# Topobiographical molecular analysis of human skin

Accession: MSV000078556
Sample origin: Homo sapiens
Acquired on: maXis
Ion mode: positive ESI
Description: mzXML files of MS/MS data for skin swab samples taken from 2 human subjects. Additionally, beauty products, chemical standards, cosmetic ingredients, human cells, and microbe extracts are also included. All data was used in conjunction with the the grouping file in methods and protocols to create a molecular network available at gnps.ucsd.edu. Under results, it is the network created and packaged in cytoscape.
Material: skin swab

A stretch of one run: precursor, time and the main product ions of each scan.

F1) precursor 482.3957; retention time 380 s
productMz = 105.065, RelativeIntensity = 6; productMz = 109.064, RelativeIntensity = 6; productMz = 133.086, RelativeIntensity = 10; productMz = 141.113, RelativeIntensity = 9; productMz = 218.940, RelativeIntensity = 5; productMz = 227.201, RelativeIntensity = 100; productMz = 228.204, RelativeIntensity = 23; productMz = 263.090, RelativeIntensity = 5; productMz = 275.190, RelativeIntensity = 5; productMz = 465.342, RelativeIntensity = 18.

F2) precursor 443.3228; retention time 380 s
productMz = 137.130, RelativeIntensity = 60; productMz = 163.073, RelativeIntensity = 66; productMz = 191.184, RelativeIntensity = 60; productMz = 195.121, RelativeIntensity = 91; productMz = 269.227, RelativeIntensity = 66; productMz = 309.121, RelativeIntensity = 60; productMz = 339.239, RelativeIntensity = 60; productMz = 341.265, RelativeIntensity = 100; productMz = 361.249, RelativeIntensity = 83; productMz = 410.173, RelativeIntensity = 69.

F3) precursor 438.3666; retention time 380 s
productMz = 227.202, RelativeIntensity = 100; productMz = 228.202, RelativeIntensity = 16; productMz = 241.146, RelativeIntensity = 10; productMz = 243.168, RelativeIntensity = 9; productMz = 298.081, RelativeIntensity = 9; productMz = 341.266, RelativeIntensity = 87; productMz = 342.269, RelativeIntensity = 17; productMz = 357.238, RelativeIntensity = 35; productMz = 421.223, RelativeIntensity = 30; productMz = 421.315, RelativeIntensity = 9.

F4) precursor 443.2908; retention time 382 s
productMz = 133.085, RelativeIntensity = 18; productMz = 134.087, RelativeIntensity = 5; productMz = 177.112, RelativeIntensity = 10; productMz = 195.123, RelativeIntensity = 54; productMz = 196.130, RelativeIntensity = 7; productMz = 257.248, RelativeIntensity = 13; productMz = 363.310, RelativeIntensity = 100; productMz = 364.314, RelativeIntensity = 28; productMz = 365.320, RelativeIntensity = 8; productMz = 443.297, RelativeIntensity = 7.

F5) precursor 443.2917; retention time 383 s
productMz = 117.091, RelativeIntensity = 7; productMz = 133.085, RelativeIntensity = 17; productMz = 177.111, RelativeIntensity = 11; productMz = 195.123, RelativeIntensity = 46; productMz = 196.121, RelativeIntensity = 9; productMz = 257.245, RelativeIntensity = 6; productMz = 301.274, RelativeIntensity = 8; productMz = 319.295, RelativeIntensity = 5; productMz = 363.312, RelativeIntensity = 100; productMz = 364.313, RelativeIntensity = 31.

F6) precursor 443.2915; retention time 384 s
productMz = 133.087, RelativeIntensity = 11; productMz = 177.130, RelativeIntensity = 6; productMz = 195.122, RelativeIntensity = 10; productMz = 257.249, RelativeIntensity = 12; productMz = 312.208, RelativeIntensity = 6; productMz = 315.191, RelativeIntensity = 6; productMz = 363.312, RelativeIntensity = 100; productMz = 364.318, RelativeIntensity = 21; productMz = 381.185, RelativeIntensity = 7; productMz = 441.326, RelativeIntensity = 10.

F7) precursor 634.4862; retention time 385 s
productMz = 107.084, RelativeIntensity = 33; productMz = 133.088, RelativeIntensity = 36; productMz = 155.040, RelativeIntensity = 33; productMz = 177.109, RelativeIntensity = 86; productMz = 297.193, RelativeIntensity = 35; productMz = 337.105, RelativeIntensity = 99; productMz = 338.105, RelativeIntensity = 56; productMz = 339.171, RelativeIntensity = 40; productMz = 491.301, RelativeIntensity = 37; productMz = 617.434, RelativeIntensity = 100.

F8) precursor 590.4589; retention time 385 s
productMz = 135.084, RelativeIntensity = 42; productMz = 177.109, RelativeIntensity = 51; productMz = 221.136, RelativeIntensity = 61; productMz = 283.112, RelativeIntensity = 39; productMz = 309.173, RelativeIntensity = 41; productMz = 369.188, RelativeIntensity = 59; productMz = 396.906, RelativeIntensity = 46; productMz = 447.259, RelativeIntensity = 58; productMz = 573.397, RelativeIntensity = 100; productMz = 574.410, RelativeIntensity = 53.

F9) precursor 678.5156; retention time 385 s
productMz = 133.083, RelativeIntensity = 36; productMz = 177.112, RelativeIntensity = 31; productMz = 193.118, RelativeIntensity = 29; productMz = 221.140, RelativeIntensity = 25; productMz = 267.222, RelativeIntensity = 27; productMz = 335.250, RelativeIntensity = 26; productMz = 337.103, RelativeIntensity = 47; productMz = 365.135, RelativeIntensity = 59; productMz = 661.453, RelativeIntensity = 100; productMz = 662.459, RelativeIntensity = 75.

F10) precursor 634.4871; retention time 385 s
productMz = 131.085, RelativeIntensity = 23; productMz = 177.110, RelativeIntensity = 29; productMz = 221.136, RelativeIntensity = 21; productMz = 291.233, RelativeIntensity = 33; productMz = 319.225, RelativeIntensity = 30; productMz = 337.106, RelativeIntensity = 23; productMz = 339.154, RelativeIntensity = 60; productMz = 491.286, RelativeIntensity = 25; productMz = 617.427, RelativeIntensity = 100; productMz = 618.432, RelativeIntensity = 43.

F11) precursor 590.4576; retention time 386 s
productMz = 133.063, RelativeIntensity = 22; productMz = 133.085, RelativeIntensity = 58; productMz = 139.111, RelativeIntensity = 25; productMz = 142.062, RelativeIntensity = 22; productMz = 155.070, RelativeIntensity = 23; productMz = 177.110, RelativeIntensity = 38; productMz = 247.209, RelativeIntensity = 34; productMz = 343.220, RelativeIntensity = 23; productMz = 573.401, RelativeIntensity = 100; productMz = 574.398, RelativeIntensity = 47.

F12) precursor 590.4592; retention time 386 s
productMz = 133.084, RelativeIntensity = 9; productMz = 177.111, RelativeIntensity = 28; productMz = 178.118, RelativeIntensity = 10; productMz = 221.140, RelativeIntensity = 14; productMz = 291.235, RelativeIntensity = 17; productMz = 343.205, RelativeIntensity = 11; productMz = 447.259, RelativeIntensity = 15; productMz = 573.399, RelativeIntensity = 100; productMz = 574.407, RelativeIntensity = 34; productMz = 575.405, RelativeIntensity = 9.

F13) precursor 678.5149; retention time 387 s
productMz = 212.154, RelativeIntensity = 27; productMz = 254.998, RelativeIntensity = 28; productMz = 279.155, RelativeIntensity = 25; productMz = 337.107, RelativeIntensity = 32; productMz = 339.163, RelativeIntensity = 28; productMz = 365.138, RelativeIntensity = 100; productMz = 366.143, RelativeIntensity = 45; productMz = 369.182, RelativeIntensity = 31; productMz = 661.444, RelativeIntensity = 100; productMz = 662.449, RelativeIntensity = 47.

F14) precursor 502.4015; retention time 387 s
productMz = 121.063, RelativeIntensity = 17; productMz = 133.085, RelativeIntensity = 13; productMz = 165.096, RelativeIntensity = 15; productMz = 209.115, RelativeIntensity = 14; productMz = 291.230, RelativeIntensity = 17; productMz = 359.207, RelativeIntensity = 35; productMz = 360.212, RelativeIntensity = 13; productMz = 361.203, RelativeIntensity = 15; productMz = 485.347, RelativeIntensity = 100; productMz = 486.350, RelativeIntensity = 27.

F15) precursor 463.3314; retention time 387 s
productMz = 157.104, RelativeIntensity = 27; productMz = 177.111, RelativeIntensity = 28; productMz = 179.969, RelativeIntensity = 32; productMz = 261.207, RelativeIntensity = 28; productMz = 292.883, RelativeIntensity = 26; productMz = 316.180, RelativeIntensity = 35; productMz = 351.218, RelativeIntensity = 27; productMz = 364.327, RelativeIntensity = 24; productMz = 371.144, RelativeIntensity = 26; productMz = 385.292, RelativeIntensity = 100.

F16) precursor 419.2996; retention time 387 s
productMz = 133.090, RelativeIntensity = 73; productMz = 154.939, RelativeIntensity = 64; productMz = 155.040, RelativeIntensity = 58; productMz = 163.070, RelativeIntensity = 42; productMz = 273.162, RelativeIntensity = 64; productMz = 339.163, RelativeIntensity = 61; productMz = 371.198, RelativeIntensity = 100; productMz = 383.179, RelativeIntensity = 61; productMz = 417.277, RelativeIntensity = 42.

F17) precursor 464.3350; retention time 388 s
productMz = 319.199, RelativeIntensity = 33; productMz = 333.264, RelativeIntensity = 33; productMz = 345.160, RelativeIntensity = 40; productMz = 362.228, RelativeIntensity = 48; productMz = 377.189, RelativeIntensity = 100; productMz = 425.144, RelativeIntensity = 33; productMz = 435.778, RelativeIntensity = 34; productMz = 445.783, RelativeIntensity = 34; productMz = 449.135, RelativeIntensity = 33; productMz = 461.262, RelativeIntensity = 33.

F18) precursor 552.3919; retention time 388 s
productMz = 177.110, RelativeIntensity = 100; productMz = 199.143, RelativeIntensity = 58; productMz = 217.088, RelativeIntensity = 58; productMz = 287.147, RelativeIntensity = 74; productMz = 309.187, RelativeIntensity = 60; productMz = 425.214, RelativeIntensity = 70; productMz = 520.864, RelativeIntensity = 63; productMz = 528.001, RelativeIntensity = 60; productMz = 533.479, RelativeIntensity = 58; productMz = 549.844, RelativeIntensity = 56.

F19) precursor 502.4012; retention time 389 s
productMz = 133.085, RelativeIntensity = 20; productMz = 291.232, RelativeIntensity = 17; productMz = 315.177, RelativeIntensity = 16; productMz = 359.205, RelativeIntensity = 79; productMz = 407.338, RelativeIntensity = 79; productMz = 408.338, RelativeIntensity = 27; productMz = 424.363, RelativeIntensity = 27; productMz = 485.348, RelativeIntensity = 100; productMz = 486.348, RelativeIntensity = 42; productMz = 487.349, RelativeIntensity = 14.

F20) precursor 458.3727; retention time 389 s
productMz = 121.064, RelativeIntensity = 13; productMz = 135.082, RelativeIntensity = 6; productMz = 165.092, RelativeIntensity = 16; productMz = 209.115, RelativeIntensity = 14; productMz = 291.233, RelativeIntensity = 7; productMz = 292.232, RelativeIntensity = 7; productMz = 315.180, RelativeIntensity = 100; productMz = 316.183, RelativeIntensity = 18; productMz = 441.321, RelativeIntensity = 57; productMz = 442.323, RelativeIntensity = 21.

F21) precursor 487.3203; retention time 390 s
productMz = 133.085, RelativeIntensity = 30; productMz = 177.113, RelativeIntensity = 14; productMz = 221.138, RelativeIntensity = 10; productMz = 239.149, RelativeIntensity = 34; productMz = 257.245, RelativeIntensity = 9; productMz = 301.276, RelativeIntensity = 7; productMz = 395.234, RelativeIntensity = 7; productMz = 407.336, RelativeIntensity = 100; productMz = 408.342, RelativeIntensity = 32; productMz = 485.282, RelativeIntensity = 7.

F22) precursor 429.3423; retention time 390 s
productMz = 124.076, RelativeIntensity = 83; productMz = 163.079, RelativeIntensity = 88; productMz = 188.101, RelativeIntensity = 79; productMz = 241.192, RelativeIntensity = 83; productMz = 324.331, RelativeIntensity = 88; productMz = 374.257, RelativeIntensity = 100; productMz = 393.239, RelativeIntensity = 83; productMz = 393.270, RelativeIntensity = 83; productMz = 409.119, RelativeIntensity = 88; productMz = 412.290, RelativeIntensity = 79.

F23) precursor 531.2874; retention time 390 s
productMz = 133.086, RelativeIntensity = 98; productMz = 188.109, RelativeIntensity = 82; productMz = 199.129, RelativeIntensity = 72; productMz = 232.126, RelativeIntensity = 85; productMz = 257.251, RelativeIntensity = 74; productMz = 428.259, RelativeIntensity = 72; productMz = 520.867, RelativeIntensity = 72; productMz = 523.344, RelativeIntensity = 77; productMz = 523.846, RelativeIntensity = 90; productMz = 529.379, RelativeIntensity = 100.

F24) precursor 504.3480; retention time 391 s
productMz = 133.085, RelativeIntensity = 19; productMz = 155.098, RelativeIntensity = 14; productMz = 177.110, RelativeIntensity = 22; productMz = 221.137, RelativeIntensity = 18; productMz = 359.204, RelativeIntensity = 11; productMz = 407.336, RelativeIntensity = 100; productMz = 408.340, RelativeIntensity = 39; productMz = 424.364, RelativeIntensity = 38; productMz = 425.364, RelativeIntensity = 22; productMz = 498.852, RelativeIntensity = 15.

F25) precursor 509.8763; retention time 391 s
productMz = 429.319, RelativeIntensity = 100; productMz = 430.324, RelativeIntensity = 29; productMz = 498.855, RelativeIntensity = 14; productMz = 499.356, RelativeIntensity = 8; productMz = 499.855, RelativeIntensity = 6; productMz = 501.331, RelativeIntensity = 11; productMz = 501.830, RelativeIntensity = 9; productMz = 507.368, RelativeIntensity = 24; productMz = 507.867, RelativeIntensity = 11; productMz = 508.334, RelativeIntensity = 9.

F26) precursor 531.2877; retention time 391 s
productMz = 133.082, RelativeIntensity = 31; productMz = 142.940, RelativeIntensity = 32; productMz = 177.113, RelativeIntensity = 31; productMz = 232.127, RelativeIntensity = 62; productMz = 257.258, RelativeIntensity = 47; productMz = 313.742, RelativeIntensity = 31; productMz = 452.406, RelativeIntensity = 87; productMz = 520.869, RelativeIntensity = 45; productMz = 523.343, RelativeIntensity = 39; productMz = 529.352, RelativeIntensity = 100.

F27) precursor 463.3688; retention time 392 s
productMz = 133.084, RelativeIntensity = 13; productMz = 221.135, RelativeIntensity = 10; productMz = 362.225, RelativeIntensity = 17; productMz = 370.738, RelativeIntensity = 9; productMz = 373.222, RelativeIntensity = 17; productMz = 454.829, RelativeIntensity = 100; productMz = 455.332, RelativeIntensity = 35; productMz = 455.831, RelativeIntensity = 21; productMz = 457.306, RelativeIntensity = 35; productMz = 457.811, RelativeIntensity = 19.

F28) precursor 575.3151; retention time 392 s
productMz = 142.939, RelativeIntensity = 71; productMz = 163.076, RelativeIntensity = 54; productMz = 195.060, RelativeIntensity = 60; productMz = 239.084, RelativeIntensity = 54; productMz = 283.261, RelativeIntensity = 44; productMz = 455.336, RelativeIntensity = 89; productMz = 471.332, RelativeIntensity = 49; productMz = 496.420, RelativeIntensity = 100; productMz = 497.414, RelativeIntensity = 41; productMz = 573.381, RelativeIntensity = 44.

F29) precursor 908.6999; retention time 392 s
productMz = 107.092, RelativeIntensity = 60; productMz = 117.088, RelativeIntensity = 100; productMz = 161.117, RelativeIntensity = 63; productMz = 369.430, RelativeIntensity = 66; productMz = 445.276, RelativeIntensity = 63; productMz = 473.342, RelativeIntensity = 71; productMz = 589.273, RelativeIntensity = 63; productMz = 791.121, RelativeIntensity = 63; productMz = 891.621, RelativeIntensity = 97; productMz = 904.599, RelativeIntensity = 66.

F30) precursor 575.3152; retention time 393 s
productMz = 142.935, RelativeIntensity = 80; productMz = 163.073, RelativeIntensity = 68; productMz = 195.064, RelativeIntensity = 70; productMz = 337.108, RelativeIntensity = 82; productMz = 455.337, RelativeIntensity = 74; productMz = 471.331, RelativeIntensity = 76; productMz = 495.333, RelativeIntensity = 70; productMz = 496.423, RelativeIntensity = 100; productMz = 555.438, RelativeIntensity = 80; productMz = 573.269, RelativeIntensity = 68.

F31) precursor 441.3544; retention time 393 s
productMz = 177.111, RelativeIntensity = 11; productMz = 348.727, RelativeIntensity = 15; productMz = 424.301, RelativeIntensity = 13; productMz = 432.818, RelativeIntensity = 100; productMz = 433.316, RelativeIntensity = 59; productMz = 433.823, RelativeIntensity = 14; productMz = 435.295, RelativeIntensity = 43; productMz = 435.797, RelativeIntensity = 27; productMz = 436.297, RelativeIntensity = 11; productMz = 439.825, RelativeIntensity = 11.

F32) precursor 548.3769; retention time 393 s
productMz = 133.084, RelativeIntensity = 9; productMz = 257.251, RelativeIntensity = 7; productMz = 265.181, RelativeIntensity = 11; productMz = 301.277, RelativeIntensity = 10; productMz = 329.204, RelativeIntensity = 7; productMz = 451.363, RelativeIntensity = 92; productMz = 452.367, RelativeIntensity = 23; productMz = 468.388, RelativeIntensity = 100; productMz = 469.392, RelativeIntensity = 25; productMz = 529.375, RelativeIntensity = 7.

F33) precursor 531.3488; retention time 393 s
productMz = 133.088, RelativeIntensity = 13; productMz = 169.194, RelativeIntensity = 13; productMz = 177.111, RelativeIntensity = 16; productMz = 213.219, RelativeIntensity = 11; productMz = 221.143, RelativeIntensity = 14; productMz = 257.248, RelativeIntensity = 11; productMz = 283.178, RelativeIntensity = 29; productMz = 451.363, RelativeIntensity = 100; productMz = 452.369, RelativeIntensity = 37; productMz = 521.383, RelativeIntensity = 9.

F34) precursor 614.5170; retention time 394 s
productMz = 117.088, RelativeIntensity = 21; productMz = 142.940, RelativeIntensity = 17; productMz = 144.076, RelativeIntensity = 16; productMz = 177.115, RelativeIntensity = 20; productMz = 219.108, RelativeIntensity = 18; productMz = 415.253, RelativeIntensity = 27; productMz = 533.343, RelativeIntensity = 21; productMz = 597.460, RelativeIntensity = 100; productMz = 598.460, RelativeIntensity = 35; productMz = 599.455, RelativeIntensity = 18.

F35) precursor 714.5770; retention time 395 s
productMz = 133.085, RelativeIntensity = 45; productMz = 157.124, RelativeIntensity = 66; productMz = 177.111, RelativeIntensity = 100; productMz = 215.163, RelativeIntensity = 60; productMz = 257.245, RelativeIntensity = 77; productMz = 265.164, RelativeIntensity = 53; productMz = 301.273, RelativeIntensity = 59; productMz = 353.213, RelativeIntensity = 61; productMz = 503.316, RelativeIntensity = 43; productMz = 547.326, RelativeIntensity = 44.

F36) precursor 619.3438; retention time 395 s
productMz = 142.938, RelativeIntensity = 38; productMz = 195.059, RelativeIntensity = 41; productMz = 239.086, RelativeIntensity = 85; productMz = 287.143, RelativeIntensity = 35; productMz = 339.247, RelativeIntensity = 35; productMz = 353.147, RelativeIntensity = 31; productMz = 363.249, RelativeIntensity = 30; productMz = 499.363, RelativeIntensity = 100; productMz = 500.368, RelativeIntensity = 50; productMz = 515.365, RelativeIntensity = 53.

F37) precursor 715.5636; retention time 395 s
productMz = 117.093, RelativeIntensity = 34; productMz = 133.085, RelativeIntensity = 100; productMz = 157.122, RelativeIntensity = 48; productMz = 175.132, RelativeIntensity = 27; productMz = 213.223, RelativeIntensity = 30; productMz = 215.164, RelativeIntensity = 33; productMz = 221.134, RelativeIntensity = 29; productMz = 255.234, RelativeIntensity = 34; productMz = 257.244, RelativeIntensity = 47; productMz = 283.264, RelativeIntensity = 30.

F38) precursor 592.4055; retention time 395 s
productMz = 121.069, RelativeIntensity = 6; productMz = 177.114, RelativeIntensity = 8; productMz = 233.176, RelativeIntensity = 6; productMz = 495.387, RelativeIntensity = 58; productMz = 496.388, RelativeIntensity = 24; productMz = 497.395, RelativeIntensity = 9; productMz = 512.415, RelativeIntensity = 100; productMz = 513.415, RelativeIntensity = 29; productMz = 517.373, RelativeIntensity = 19; productMz = 589.393, RelativeIntensity = 7.

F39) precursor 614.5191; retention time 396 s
productMz = 115.111, RelativeIntensity = 18; productMz = 173.153, RelativeIntensity = 20; productMz = 175.137, RelativeIntensity = 15; productMz = 177.111, RelativeIntensity = 18; productMz = 207.056, RelativeIntensity = 30; productMz = 221.134, RelativeIntensity = 14; productMz = 231.195, RelativeIntensity = 24; productMz = 233.065, RelativeIntensity = 37; productMz = 597.454, RelativeIntensity = 100; productMz = 598.467, RelativeIntensity = 25.

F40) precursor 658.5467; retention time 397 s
productMz = 189.045, RelativeIntensity = 9; productMz = 233.069, RelativeIntensity = 10; productMz = 283.260, RelativeIntensity = 10; productMz = 459.280, RelativeIntensity = 9; productMz = 543.392, RelativeIntensity = 18; productMz = 561.397, RelativeIntensity = 100; productMz = 562.403, RelativeIntensity = 36; productMz = 563.406, RelativeIntensity = 11; productMz = 641.480, RelativeIntensity = 25; productMz = 642.496, RelativeIntensity = 11.

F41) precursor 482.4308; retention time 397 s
productMz = 133.087, RelativeIntensity = 9; productMz = 177.112, RelativeIntensity = 9; productMz = 204.149, RelativeIntensity = 8; productMz = 221.141, RelativeIntensity = 9; productMz = 239.145, RelativeIntensity = 9; productMz = 283.173, RelativeIntensity = 15; productMz = 284.174, RelativeIntensity = 9; productMz = 315.291, RelativeIntensity = 8; productMz = 465.376, RelativeIntensity = 100; productMz = 466.381, RelativeIntensity = 14.

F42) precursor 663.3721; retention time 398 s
productMz = 133.084, RelativeIntensity = 24; productMz = 142.943, RelativeIntensity = 16; productMz = 177.113, RelativeIntensity = 20; productMz = 283.260, RelativeIntensity = 25; productMz = 363.246, RelativeIntensity = 29; productMz = 499.365, RelativeIntensity = 20; productMz = 543.389, RelativeIntensity = 100; productMz = 544.386, RelativeIntensity = 40; productMz = 584.445, RelativeIntensity = 20; productMz = 660.519, RelativeIntensity = 21.

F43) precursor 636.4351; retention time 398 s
productMz = 134.094, RelativeIntensity = 8; productMz = 243.148, RelativeIntensity = 8; productMz = 283.264, RelativeIntensity = 13; productMz = 539.413, RelativeIntensity = 40; productMz = 556.443, RelativeIntensity = 100; productMz = 557.442, RelativeIntensity = 36; productMz = 558.447, RelativeIntensity = 11; productMz = 561.399, RelativeIntensity = 20; productMz = 633.420, RelativeIntensity = 14; productMz = 634.418, RelativeIntensity = 15.

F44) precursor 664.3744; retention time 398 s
productMz = 237.068, RelativeIntensity = 29; productMz = 257.254, RelativeIntensity = 28; productMz = 283.262, RelativeIntensity = 54; productMz = 499.356, RelativeIntensity = 48; productMz = 543.385, RelativeIntensity = 100; productMz = 544.390, RelativeIntensity = 71; productMz = 583.371, RelativeIntensity = 27; productMz = 583.444, RelativeIntensity = 73; productMz = 584.453, RelativeIntensity = 37; productMz = 661.392, RelativeIntensity = 29.

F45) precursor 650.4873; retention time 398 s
productMz = 221.141, RelativeIntensity = 29; productMz = 283.267, RelativeIntensity = 36; productMz = 284.264, RelativeIntensity = 32; productMz = 331.231, RelativeIntensity = 29; productMz = 337.106, RelativeIntensity = 100; productMz = 365.137, RelativeIntensity = 39; productMz = 507.316, RelativeIntensity = 27; productMz = 647.499, RelativeIntensity = 27; productMz = 647.963, RelativeIntensity = 27; productMz = 648.479, RelativeIntensity = 56.

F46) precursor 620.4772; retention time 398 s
productMz = 124.087, RelativeIntensity = 21; productMz = 133.085, RelativeIntensity = 34; productMz = 155.105, RelativeIntensity = 20; productMz = 173.154, RelativeIntensity = 17; productMz = 177.110, RelativeIntensity = 45; productMz = 179.122, RelativeIntensity = 17; productMz = 283.261, RelativeIntensity = 40; productMz = 337.108, RelativeIntensity = 27; productMz = 539.416, RelativeIntensity = 100; productMz = 618.672, RelativeIntensity = 17.

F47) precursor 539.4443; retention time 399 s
productMz = 133.086, RelativeIntensity = 100; productMz = 177.112, RelativeIntensity = 62; productMz = 221.138, RelativeIntensity = 23; productMz = 232.127, RelativeIntensity = 24; productMz = 257.247, RelativeIntensity = 62; productMz = 258.254, RelativeIntensity = 31; productMz = 301.274, RelativeIntensity = 31; productMz = 371.227, RelativeIntensity = 38; productMz = 372.229, RelativeIntensity = 22; productMz = 495.392, RelativeIntensity = 24.

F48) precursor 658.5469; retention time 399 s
productMz = 133.085, RelativeIntensity = 60; productMz = 205.144, RelativeIntensity = 25; productMz = 254.145, RelativeIntensity = 26; productMz = 255.235, RelativeIntensity = 34; productMz = 283.261, RelativeIntensity = 32; productMz = 333.816, RelativeIntensity = 26; productMz = 561.402, RelativeIntensity = 54; productMz = 562.407, RelativeIntensity = 34; productMz = 583.454, RelativeIntensity = 43; productMz = 641.474, RelativeIntensity = 100.

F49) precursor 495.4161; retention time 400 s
productMz = 133.085, RelativeIntensity = 100; productMz = 177.112, RelativeIntensity = 80; productMz = 213.221, RelativeIntensity = 34; productMz = 221.137, RelativeIntensity = 25; productMz = 255.234, RelativeIntensity = 21; productMz = 257.248, RelativeIntensity = 63; productMz = 301.280, RelativeIntensity = 27; productMz = 327.201, RelativeIntensity = 53; productMz = 451.364, RelativeIntensity = 29; productMz = 452.362, RelativeIntensity = 24.

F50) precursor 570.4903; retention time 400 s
productMz = 133.088, RelativeIntensity = 24; productMz = 255.231, RelativeIntensity = 27; productMz = 271.265, RelativeIntensity = 13; productMz = 352.856, RelativeIntensity = 12; productMz = 353.215, RelativeIntensity = 15; productMz = 371.227, RelativeIntensity = 30; productMz = 372.238, RelativeIntensity = 14; productMz = 494.816, RelativeIntensity = 12; productMz = 553.434, RelativeIntensity = 100; productMz = 554.429, RelativeIntensity = 51.

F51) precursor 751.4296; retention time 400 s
productMz = 283.264, RelativeIntensity = 59; productMz = 284.270, RelativeIntensity = 46; productMz = 631.437, RelativeIntensity = 100; productMz = 632.442, RelativeIntensity = 96; productMz = 633.448, RelativeIntensity = 60; productMz = 649.450, RelativeIntensity = 56; productMz = 650.457, RelativeIntensity = 46; productMz = 651.451, RelativeIntensity = 41; productMz = 747.567, RelativeIntensity = 50; productMz = 748.568, RelativeIntensity = 39.

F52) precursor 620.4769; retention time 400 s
productMz = 175.153, RelativeIntensity = 43; productMz = 265.178, RelativeIntensity = 42; productMz = 283.181, RelativeIntensity = 42; productMz = 283.264, RelativeIntensity = 100; productMz = 300.189, RelativeIntensity = 48; productMz = 362.194, RelativeIntensity = 42; productMz = 447.292, RelativeIntensity = 45; productMz = 525.277, RelativeIntensity = 48; productMz = 539.425, RelativeIntensity = 43; productMz = 618.636, RelativeIntensity = 43.

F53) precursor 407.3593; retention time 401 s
productMz = 133.087, RelativeIntensity = 100; productMz = 169.193, RelativeIntensity = 24; productMz = 177.113, RelativeIntensity = 42; productMz = 195.120, RelativeIntensity = 12; productMz = 239.149, RelativeIntensity = 63; productMz = 257.249, RelativeIntensity = 19; productMz = 301.270, RelativeIntensity = 17; productMz = 312.263, RelativeIntensity = 13; productMz = 363.308, RelativeIntensity = 16; productMz = 391.211, RelativeIntensity = 12.

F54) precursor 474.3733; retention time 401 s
productMz = 142.061, RelativeIntensity = 53; productMz = 163.075, RelativeIntensity = 43; productMz = 169.072, RelativeIntensity = 53; productMz = 188.099, RelativeIntensity = 33; productMz = 195.093, RelativeIntensity = 34; productMz = 214.117, RelativeIntensity = 100; productMz = 301.213, RelativeIntensity = 35; productMz = 329.215, RelativeIntensity = 56; productMz = 425.153, RelativeIntensity = 33; productMz = 455.332, RelativeIntensity = 62.

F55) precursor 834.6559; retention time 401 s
productMz = 267.179, RelativeIntensity = 9; productMz = 283.263, RelativeIntensity = 14; productMz = 499.348, RelativeIntensity = 9; productMz = 732.546, RelativeIntensity = 14; productMz = 734.547, RelativeIntensity = 14; productMz = 737.503, RelativeIntensity = 100; productMz = 738.505, RelativeIntensity = 30; productMz = 739.517, RelativeIntensity = 15; productMz = 818.587, RelativeIntensity = 10; productMz = 827.048, RelativeIntensity = 13.

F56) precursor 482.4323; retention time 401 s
productMz = 99.045, RelativeIntensity = 8; productMz = 133.088, RelativeIntensity = 12; productMz = 177.113, RelativeIntensity = 18; productMz = 262.204, RelativeIntensity = 8; productMz = 283.175, RelativeIntensity = 36; productMz = 340.225, RelativeIntensity = 8; productMz = 360.198, RelativeIntensity = 10; productMz = 433.313, RelativeIntensity = 12; productMz = 465.381, RelativeIntensity = 100; productMz = 466.385, RelativeIntensity = 35.

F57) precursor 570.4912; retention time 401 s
productMz = 133.084, RelativeIntensity = 23; productMz = 177.114, RelativeIntensity = 31; productMz = 271.260, RelativeIntensity = 18; productMz = 297.240, RelativeIntensity = 83; productMz = 315.291, RelativeIntensity = 20; productMz = 371.228, RelativeIntensity = 23; productMz = 372.224, RelativeIntensity = 19; productMz = 553.433, RelativeIntensity = 100; productMz = 554.431, RelativeIntensity = 48; productMz = 555.445, RelativeIntensity = 27.

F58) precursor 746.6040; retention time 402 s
productMz = 117.093, RelativeIntensity = 35; productMz = 133.086, RelativeIntensity = 46; productMz = 210.112, RelativeIntensity = 38; productMz = 547.333, RelativeIntensity = 47; productMz = 649.456, RelativeIntensity = 92; productMz = 729.528, RelativeIntensity = 65; productMz = 730.542, RelativeIntensity = 100; productMz = 738.970, RelativeIntensity = 35; productMz = 739.030, RelativeIntensity = 36; productMz = 742.477, RelativeIntensity = 56.

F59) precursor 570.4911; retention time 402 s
productMz = 133.084, RelativeIntensity = 16; productMz = 177.112, RelativeIntensity = 20; productMz = 199.124, RelativeIntensity = 13; productMz = 283.270, RelativeIntensity = 22; productMz = 371.227, RelativeIntensity = 28; productMz = 404.251, RelativeIntensity = 13; productMz = 465.384, RelativeIntensity = 19; productMz = 553.430, RelativeIntensity = 100; productMz = 554.430, RelativeIntensity = 33; productMz = 555.438, RelativeIntensity = 28.

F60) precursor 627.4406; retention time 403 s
productMz = 232.133, RelativeIntensity = 3; productMz = 239.149, RelativeIntensity = 5; productMz = 253.233, RelativeIntensity = 4; productMz = 269.136, RelativeIntensity = 5; productMz = 283.267, RelativeIntensity = 12; productMz = 325.197, RelativeIntensity = 100; productMz = 326.202, RelativeIntensity = 19; productMz = 327.202, RelativeIntensity = 4; productMz = 544.826, RelativeIntensity = 3; productMz = 624.077, RelativeIntensity = 4.
